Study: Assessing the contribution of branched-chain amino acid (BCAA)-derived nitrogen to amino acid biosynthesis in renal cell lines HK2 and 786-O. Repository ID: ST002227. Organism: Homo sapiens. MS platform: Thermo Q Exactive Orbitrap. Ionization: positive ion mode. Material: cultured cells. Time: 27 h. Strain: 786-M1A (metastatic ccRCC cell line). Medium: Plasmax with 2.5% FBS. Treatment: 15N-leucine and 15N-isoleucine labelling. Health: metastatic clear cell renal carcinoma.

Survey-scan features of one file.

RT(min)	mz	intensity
8.94	320.242	2.2e5
8.94	139.050	1.9e5
8.94	251.174	1.6e5
8.94	207.158	1.3e5
8.94	270.147	1.2e5
8.94	382.199	1.2e5
8.94	178.107	1.1e5
8.94	120.080	9.9e4
8.94	98.096	8.9e4
8.94	147.080	8.8e4
8.94	98.060	8.3e4
8.96	233.914	1.1e6
8.96	235.912	1.0e6
8.96	288.252	8.9e5
8.96	88.075	5.8e5
8.96	213.093	3.7e5
8.96	90.091	2.4e5
8.96	126.037	2.3e5
8.96	126.008	2.3e5
8.96	248.112	1.9e5
8.96	570.455	1.9e5
8.96	246.021	1.6e5
8.96	228.268	1.3e5
8.96	423.181	1.2e5
8.96	432.588	1.2e5
8.96	631.100	1.0e5
8.96	131.117	8.9e4
8.96	126.029	8.6e4
8.98	141.138	3.4e5
8.98	229.118	2.5e5
8.98	142.122	2.3e5
8.98	376.050	2.2e5
8.98	322.153	2.2e5
8.98	148.042	1.8e5
8.98	128.070	1.5e5
8.98	692.024	1.4e5
8.98	261.159	1.1e5
8.98	331.152	9.3e4
8.98	170.128	8.1e4
9.00	484.104	8.7e5
9.00	315.157	7.9e5
9.00	143.048	7.1e5
9.00	398.032	6.1e5
9.00	212.084	5.3e5
9.00	420.013	4.0e5
9.00	506.086	3.8e5
9.00	212.103	3.4e5
9.00	570.177	2.8e5
9.00	316.283	2.6e5
9.00	237.910	2.1e5
9.00	127.018	2.1e5
9.00	648.060	1.7e5
9.00	401.194	1.5e5
9.00	609.119	1.4e5
9.00	212.009	1.3e5
9.00	221.138	9.6e4
9.00	246.132	9.2e4
9.00	129.102	9.2e4
9.00	212.076	9.2e4
9.00	585.553	8.4e4
9.02	359.090	5.5e5
9.02	350.112	5.5e5
9.02	127.021	4.9e5
9.02	523.046	4.6e5
9.02	191.110	4.6e5
9.02	545.028	2.5e5
9.02	189.030	2.5e5
9.02	670.042	1.9e5
9.02	232.040	1.8e5
9.02	212.108	1.6e5
9.02	212.124	1.6e5
9.02	421.597	1.5e5
9.02	538.161	1.5e5
9.02	283.164	1.3e5
9.02	308.090	1.2e5
9.02	245.112	1.1e5
9.02	626.078	1.1e5
9.02	109.076	8.3e4
9.05	108.011	6.0e5
9.05	194.117	4.9e5
9.05	126.018	3.5e5
9.05	346.030	2.4e5
9.05	177.069	2.4e5
9.05	501.064	1.6e5
9.05	126.027	1.6e5
9.05	198.112	1.3e5
9.05	125.983	1.3e5
9.05	297.147	9.7e4
9.05	155.046	8.7e4
9.07	98.984	6.8e5
9.07	126.006	2.2e5
9.07	236.112	1.7e5
9.07	237.169	1.2e5
9.07	611.182	1.2e5
9.07	237.195	1.1e5
9.07	212.180	1.1e5
9.07	111.044	9.1e4
9.07	447.159	8.5e4
9.07	600.465	8.2e4
9.09	212.062	2.2e5
9.09	242.157	1.6e5
9.09	245.149	1.4e5
9.09	273.017	1.3e5
9.09	215.163	1.2e5
9.09	462.145	1.1e5
9.09	196.063	1.1e5
9.09	714.005	8.2e4
9.11	88.075	8.1e5
9.11	279.158	4.7e5
9.11	306.180	1.8e5
9.11	212.070	9.0e4
9.11	212.111	8.8e4
9.13	145.979	9.4e4
9.13	400.027	8.9e4
9.13	610.972	8.2e4
9.15	588.991	1.2e5
9.15	226.106	8.8e4
9.15	584.470	8.6e4
9.17	294.999	2.4e5
9.17	209.978	1.6e5
9.17	212.065	1.1e5
9.17	205.118	1.0e5
9.17	413.264	8.6e4
9.20	217.106	5.0e5
9.20	463.977	1.7e5
9.20	105.953	1.4e5
9.22	86.060	1.0e6
9.22	98.984	6.7e5
9.22	164.066	2.1e5
9.22	220.181	1.9e5
9.22	244.117	1.4e5
9.22	199.179	1.2e5
9.22	528.068	1.1e5
9.24	203.052	5.3e5
9.24	145.985	4.5e5
9.24	335.093	3.7e5
9.24	114.055	2.6e5
9.24	343.152	2.5e5
9.24	344.033	2.3e5
9.24	427.087	2.2e5
9.24	101.115	1.8e5
9.24	244.078	1.4e5
9.26	128.953	5.4e5
9.26	416.054	3.1e5
9.26	180.159	2.1e5
9.26	88.112	1.7e5
9.26	128.107	1.6e5
9.26	128.143	1.3e5
9.28	376.268	2.5e5
9.28	189.086	9.4e4
9.30	157.169	7.5e5
9.30	98.984	5.2e5
9.30	236.149	3.4e5
9.30	99.055	3.2e5
9.30	149.117	2.9e5
9.30	230.095	2.8e5
9.30	89.071	2.4e5
9.30	254.993	1.3e5
9.32	157.073	4.2e5
9.32	354.283	3.7e5
9.32	418.051	2.0e5
9.41	132.106	7.4e5
9.41	87.078	6.2e5
9.45	416.196	8.8e5
9.45	543.232	3.9e5
9.47	115.050	3.3e5
9.47	433.142	2.1e5
9.49	97.991	7.2e5
9.49	673.298	6.4e5
9.53	115.069	2.8e5
9.55	520.247	9.4e5
9.55	302.073	6.7e5
9.55	91.988	2.2e5
9.57	408.642	9.4e5
9.57	235.024	7.2e5
9.57	86.095	2.9e5
9.59	258.074	9.1e5
9.62	622.246	1.0e6
9.62	646.279	6.9e5
9.64	132.120	9.1e5
9.66	537.695	5.0e5
9.66	125.000	3.9e5
9.68	139.017	1.0e6
9.68	258.083	9.6e5
9.68	162.112	8.8e5
9.68	258.140	8.7e5
9.68	553.166	8.3e5
9.68	98.984	7.8e5
9.68	258.075	7.4e5
9.68	514.185	5.4e5
9.68	291.130	5.3e5
9.70	261.117	1.0e6
9.70	473.168	8.7e5
9.70	221.017	7.3e5
9.70	132.051	6.9e5
9.72	258.135	7.1e5
9.72	411.092	4.6e5
9.72	365.145	1.9e5
9.74	132.089	1.1e6
9.74	469.196	8.8e5
